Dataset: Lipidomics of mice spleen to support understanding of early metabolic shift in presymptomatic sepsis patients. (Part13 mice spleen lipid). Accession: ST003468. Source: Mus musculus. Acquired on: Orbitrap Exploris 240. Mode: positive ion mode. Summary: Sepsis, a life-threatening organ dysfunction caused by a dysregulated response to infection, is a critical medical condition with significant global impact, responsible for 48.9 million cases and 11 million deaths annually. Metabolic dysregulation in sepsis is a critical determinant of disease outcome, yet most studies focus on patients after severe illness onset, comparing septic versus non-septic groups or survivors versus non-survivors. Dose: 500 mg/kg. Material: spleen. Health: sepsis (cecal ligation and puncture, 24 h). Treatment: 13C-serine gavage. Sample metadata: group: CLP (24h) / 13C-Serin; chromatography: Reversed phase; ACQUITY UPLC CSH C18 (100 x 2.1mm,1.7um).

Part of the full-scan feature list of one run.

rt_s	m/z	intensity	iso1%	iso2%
180	389.209	4.5e5	-	-
180	350.254	2.4e5	-	-
180	486.358	2.3e5	-	-
181	367.227	1.9e6	31	-
181	312.362	1.2e6	25	-
181	511.255	3.0e5	-	-
181	798.701	2.2e5	-	-
181	242.121	2.0e5	-	-
182	443.268	1.1e6	23	-
182	763.566	1.0e6	49	-
182	746.596	8.2e5	-	-
182	224.128	8.1e5	-	-
182	742.637	7.4e5	-	-
182	310.311	6.8e5	28	-
182	770.668	4.7e5	45	-
182	681.996	2.5e5	-	-
182	642.174	2.3e5	-	-
182	597.117	2.3e5	61	-
182	532.354	2.1e5	-	-
182	515.328	2.0e6	40	9
182	560.386	5.4e5	37	-
182	236.168	3.3e5	-	-
182	210.110	2.9e5	-	-
182	537.310	2.7e5	41	-
182	574.402	2.3e5	-	-
182	762.569	2.2e5	-	-
183	614.141	1.5e6	54	43
183	371.240	4.7e5	-	-
183	214.918	3.9e5	-	-
183	282.905	2.6e5	-	-
183	604.434	1.9e5	-	-
183	659.481	3.1e5	73	-
185	688.162	4.4e5	58	38
185	671.135	3.2e5	52	53
186	637.468	3.0e5	94	-
187	319.263	4.9e5	23	-
187	764.159	5.5e5	-	-
187	765.160	4.4e5	62	-
187	527.220	2.9e5	-	-
187	615.455	2.9e5	63	-
187	654.515	2.3e5	-	-
187	424.363	2.2e5	-	-
187	548.431	2.2e5	-	-
188	475.342	5.8e5	32	-
188	453.253	2.5e5	34	-
188	848.517	2.4e5	-	-
189	497.324	4.5e5	-	-
189	517.345	3.9e5	-	-
189	370.368	3.8e5	-	-
189	854.488	3.6e5	57	-
189	869.563	3.4e5	-	-
189	805.566	2.5e5	47	-
189	838.561	2.0e5	46	-
189	791.548	2.3e6	48	34
189	770.535	1.8e6	48	19
189	818.566	1.8e6	46	-
189	397.272	1.7e6	25	7
189	741.582	1.6e6	41	12
189	741.092	1.0e6	14	-
189	1121.866	9.8e5	67	-
189	785.599	9.0e5	69	25
189	853.538	8.0e5	49	23
189	760.647	6.7e5	48	-
189	768.578	6.1e5	-	-
189	427.290	6.0e5	41	-
189	762.570	5.8e5	-	-
189	549.956	5.0e5	-	-
189	376.342	4.8e5	31	-
189	785.548	4.7e5	37	19
189	763.053	4.4e5	-	-
189	983.709	4.1e5	73	-
189	825.535	3.6e5	58	-
189	870.565	3.6e5	-	-
189	1149.856	3.5e5	49	51
189	1037.828	3.5e5	96	-
189	460.259	3.3e5	-	-
189	768.651	3.1e5	-	-
189	331.248	2.8e5	-	-
189	1120.870	2.7e5	-	-
189	725.610	2.5e5	-	-
189	765.608	2.4e5	-	-
189	745.489	2.4e5	37	-
189	461.241	2.2e5	-	-
189	267.268	1.9e5	-	-
189	759.651	1.9e5	-	-
190	371.240	6.8e5	21	-
190	503.328	5.1e5	-	-
190	875.519	1.9e5	66	-
191	690.139	6.3e5	64	46
191	654.332	2.5e5	30	-
191	707.601	2.3e5	-	-
191	593.442	2.1e5	65	-
191	847.516	2.0e5	-	-
191	792.515	2.0e5	-	-
191	373.081	2.0e5	-	-
191	511.257	8.3e5	27	-
191	610.489	3.0e5	31	-
191	846.564	2.2e5	59	-
191	310.311	2.0e5	-	-
192	798.699	1.5e6	52	13
192	336.326	8.3e5	30	-
192	784.685	4.5e5	53	-
192	797.702	4.0e5	-	-
192	429.278	3.7e5	-	-
192	597.116	3.3e5	39	46
192	769.671	2.9e5	-	-
192	571.429	2.6e5	67	-
192	579.105	2.0e5	-	-
193	770.668	1.6e6	42	-
193	593.158	9.9e5	54	-
193	772.464	4.8e5	58	21
193	716.401	4.0e5	45	-
193	642.175	3.7e5	-	-
193	625.346	1.9e5	-	-
193	656.225	9.6e5	57	-
193	643.177	2.6e5	-	-
193	512.415	2.5e5	-	-
193	304.300	2.2e5	-	-
194	429.089	2.2e6	36	20
194	505.177	1.2e6	43	27
194	449.115	1.0e6	24	-
194	658.202	1.0e6	54	50
194	635.129	5.7e5	61	54
194	564.251	4.7e5	54	28
194	379.282	3.6e5	-	-
194	596.474	3.2e5	-	-
194	651.102	2.5e5	-	-
194	359.029	2.1e5	-	-
194	357.300	2.0e5	-	-
195	630.172	1.0e6	50	52
195	686.236	4.2e5	63	49
195	672.217	3.7e5	68	-
195	549.416	3.1e5	72	-
195	403.278	3.1e5	28	-
195	566.463	2.5e5	-	-
195	556.442	2.2e5	-	-
195	543.133	2.0e5	-	-
195	388.254	1.9e5	-	-
195	391.285	5.2e5	28	-
195	537.148	5.1e5	38	-
195	464.374	5.1e5	-	-
195	413.266	3.6e5	35	-
196	582.207	1.8e6	47	35
196	447.099	1.5e6	39	27
196	503.108	1.3e6	49	33
196	559.131	1.0e6	47	36
196	415.037	4.5e5	35	-
196	438.379	2.8e5	-	-
196	436.342	2.6e5	42	-
196	976.534	2.1e5	77	-
196	595.134	1.9e5	-	-
197	507.103	1.1e6	42	30
197	575.105	1.0e6	40	31
197	778.211	7.9e5	62	45
197	596.223	7.1e5	44	31
197	527.402	2.2e5	75	-
197	283.175	1.9e5	-	-
197	524.129	1.5e6	51	33
197	568.192	9.2e5	51	31
197	470.421	5.3e5	34	-
197	505.085	2.8e5	-	-
198	521.117	6.4e5	40	40
198	552.447	4.1e5	26	-
198	658.226	3.5e5	41	-
198	632.194	2.0e5	38	-
199	522.436	2.6e5	25	-
199	414.358	3.8e5	-	-
200	241.180	9.7e5	17	-
200	763.606	9.0e5	59	-
200	388.342	6.6e5	25	-
201	594.158	3.8e5	50	19
201	602.431	2.3e5	44	-
201	529.345	2.3e5	-	-
201	402.358	2.0e5	-	-
201	593.158	6.1e5	-	-
201	508.421	2.7e5	31	-
202	588.447	8.7e5	37	-
202	593.402	6.2e5	31	-
203	644.511	5.5e5	39	-
203	616.482	1.9e5	-	-
204	452.446	9.2e5	34	-
204	778.211	3.6e5	67	56
206	355.070	1.1e6	28	16
206	506.209	5.3e5	36	24
206	340.285	2.8e5	40	-
206	552.462	2.1e5	52	-
206	299.078	2.0e5	-	-
206	297.082	1.4e6	-	-
206	656.226	1.3e6	58	-
206	299.062	7.3e5	-	-
206	461.151	3.6e5	48	23
206	298.082	3.4e5	-	-
206	684.257	2.7e5	66	-
206	479.373	2.5e5	31	-
206	499.107	2.5e5	49	35
206	281.051	2.2e5	30	-
206	239.095	2.1e5	-	-
206	482.173	2.0e5	-	-
207	593.158	1.0e6	49	-
207	521.118	9.3e5	49	26
207	431.068	8.1e5	38	23
207	649.124	3.7e5	61	-
207	611.167	3.6e5	63	51
207	671.243	3.3e5	-	-
207	759.565	2.9e5	44	-
207	429.089	2.8e5	39	20
208	538.145	2.3e6	50	35
208	595.135	1.2e6	56	42
208	635.128	1.0e6	48	33
208	672.219	9.2e5	63	43
208	651.101	8.2e5	55	46
208	686.234	3.4e5	58	46
208	523.095	1.9e5	42	49
208	338.342	2.9e5	29	-
208	282.905	2.2e5	-	-
208	788.549	2.2e5	47	-
208	875.294	2.1e5	65	50
208	756.504	2.0e5	62	-
209	812.567	2.0e5	61	26
211	512.467	5.2e5	36	-
211	558.406	5.1e5	36	-
212	485.318	2.1e5	36	-
212	690.140	2.6e5	63	47
214	473.318	1.4e6	28	6
214	584.451	6.8e5	36	-
214	518.376	5.1e5	-	-
214	532.392	2.5e5	30	-
214	368.425	1.2e6	26	-
214	580.192	6.1e5	49	31
214	559.074	4.7e5	42	28
214	281.052	2.3e5	20	-
214	631.195	2.1e5	47	-
215	566.176	2.3e6	48	35
215	299.062	1.2e6	-	-
215	503.107	3.5e5	-	-
215	504.108	2.3e5	48	-
215	225.043	2.3e5	-	-
215	300.061	2.3e5	-	-
216	688.198	2.2e5	59	47
217	478.178	6.1e5	35	26
217	355.070	5.8e5	-	-
218	362.298	2.0e6	44	-
218	688.161	3.3e5	63	47
220	562.402	1.2e6	42	7
220	489.313	5.0e5	34	-
220	534.371	2.4e5	30	-
222	481.284	1.9e6	-	-
222	560.423	1.0e6	44	-
222	497.258	9.2e5	34	-
222	546.407	7.8e5	-	-
222	502.344	6.0e5	-	-
222	762.179	1.9e5	-	-
222	810.528	1.9e5	-	-
224	884.544	2.3e6	-	-
224	431.086	1.2e6	-	-
225	519.139	2.3e6	-	-
225	268.978	1.8e6	-	-
225	224.063	1.7e6	-	-
225	746.223	1.2e6	-	-
225	651.147	1.2e6	-	-
225	227.022	1.1e6	-	-
226	285.010	2.0e6	-	-
226	743.239	1.6e6	-	-
226	298.082	1.2e6	-	-
226	225.061	1.1e6	-	-
228	656.226	2.3e6	58	49
228	633.151	1.8e6	-	-
228	521.118	1.5e6	-	-
228	649.124	1.1e6	-	-
228	635.149	9.5e5	-	-
228	671.244	5.3e5	-	-
229	388.394	1.3e6	-	-
230	740.222	2.9e5	-	-
230	681.845	2.0e5	-	-
231	499.333	1.4e6	33	9
231	544.391	6.0e5	37	-
231	558.405	3.0e5	-	-
232	354.409	1.5e6	27	-
232	798.562	2.4e5	55	-
233	669.154	3.7e5	55	51
233	419.350	2.2e5	-	-
235	422.294	4.4e5	26	-
235	321.315	4.3e5	22	-
235	843.517	2.3e5	36	-
235	376.298	1.9e5	34	-
236	360.324	1.4e6	25	-
236	860.544	1.4e6	54	22
236	560.423	5.0e5	45	-
236	487.334	3.6e5	26	-
236	697.658	2.6e5	53	-
237	744.224	2.0e5	-	-
241	886.559	4.0e5	56	21
241	214.918	2.4e5	-	-
241	594.158	2.3e5	-	-
242	822.147	9.8e5	78	65
242	371.240	3.5e5	22	-
242	236.168	2.3e5	-	-
242	439.274	2.0e5	-	-
243	586.438	2.0e6	39	9
243	669.155	1.5e6	64	49
243	513.349	1.4e6	36	7
243	760.254	1.1e6	73	57
243	706.193	1.0e6	43	20
243	709.147	6.3e5	58	55
243	746.238	5.6e5	71	52
243	558.405	3.1e5	41	-
243	841.499	2.8e5	58	-
243	732.222	1.3e6	71	58
243	725.121	3.3e5	47	49
243	572.422	3.1e5	37	-
244	836.544	2.0e6	54	17
244	656.226	3.4e5	64	-
244	819.517	3.3e5	45	-
244	429.089	2.4e5	32	-
245	538.181	1.1e6	47	36
245	515.478	3.2e5	44	-
245	543.509	1.7e6	39	6
245	852.230	5.7e5	72	66
245	398.399	5.2e5	29	-
245	529.495	2.7e5	31	-
245	460.363	2.2e5	33	-
246	492.403	1.6e6	32	5
246	270.243	3.4e5	20	-
246	508.376	3.3e5	36	-
247	707.169	5.6e5	-	-
247	489.055	2.6e5	48	-
247	595.136	1.7e6	59	41
247	730.245	1.1e6	-	-
247	731.246	8.8e5	64	25
247	505.086	7.6e5	38	29
247	706.212	7.0e5	33	-
247	312.326	6.7e5	19	-
247	723.143	4.9e5	57	46
247	685.185	4.8e5	65	50
247	708.169	4.5e5	60	-
247	675.677	3.8e5	45	-
247	577.127	3.7e5	49	30
247	746.260	2.0e5	-	-
248	297.279	5.5e5	18	-
248	612.163	2.1e5	-	-
249	373.099	2.7e5	-	-
249	503.107	9.3e5	43	30
249	638.271	8.0e5	50	33
249	299.062	7.6e5	16	17
249	617.153	4.4e5	58	47
249	593.158	3.8e5	55	-
249	203.086	3.0e5	-	-
249	536.165	2.5e5	-	-
249	601.179	2.4e5	-	-
249	482.405	2.3e5	-	-
250	202.078	1.5e6	10	-
250	598.149	6.9e5	52	42
250	554.176	3.1e5	-	-
250	281.052	2.3e5	-	-
250	623.235	2.0e5	-	-
250	610.239	1.9e5	-	-
251	1006.768	8.6e5	59	16
251	798.600	1.9e5	-	-
251	822.147	7.5e5	71	65
251	336.260	4.4e5	68	-
251	934.639	4.2e5	57	-
251	656.225	2.9e5	-	-
253	642.211	1.1e6	54	38
253	538.447	2.1e5	39	-
253	862.559	2.1e5	53	-
255	852.230	3.1e5	78	68
256	758.276	3.3e5	74	64
256	685.186	3.1e5	67	61
257	812.544	1.8e6	50	14
257	795.517	4.5e5	52	13
257	817.499	2.5e5	53	-
258	538.181	8.8e5	47	31
260	598.149	2.4e5	54	36
261	886.559	3.4e5	57	24
261	856.512	3.3e5	57	-
261	862.560	2.1e5	55	-
261	670.468	8.3e5	48	9
262	726.531	1.2e6	52	16
262	838.559	3.9e5	48	14
262	698.499	3.8e5	38	-
262	850.179	2.6e5	-	-
262	851.178	2.3e5	79	33
263	822.147	1.0e6	77	67
263	714.250	3.9e5	65	54
263	574.439	3.0e5	39	-
263	429.089	2.2e5	-	-
263	818.242	4.5e5	67	47
263	223.064	2.8e5	-	-
263	282.905	2.3e5	-	-
264	783.110	1.0e6	71	63
264	804.227	8.9e5	72	63
264	727.143	6.0e5	67	63
264	854.229	2.3e5	55	-
264	503.887	9.0e5	74	-
264	852.230	3.5e5	-	-
264	1006.768	3.3e5	58	-
265	667.176	6.9e5	65	45
265	758.276	3.1e5	47	50
265	836.255	2.6e5	69	64
265	767.135	2.4e5	58	56
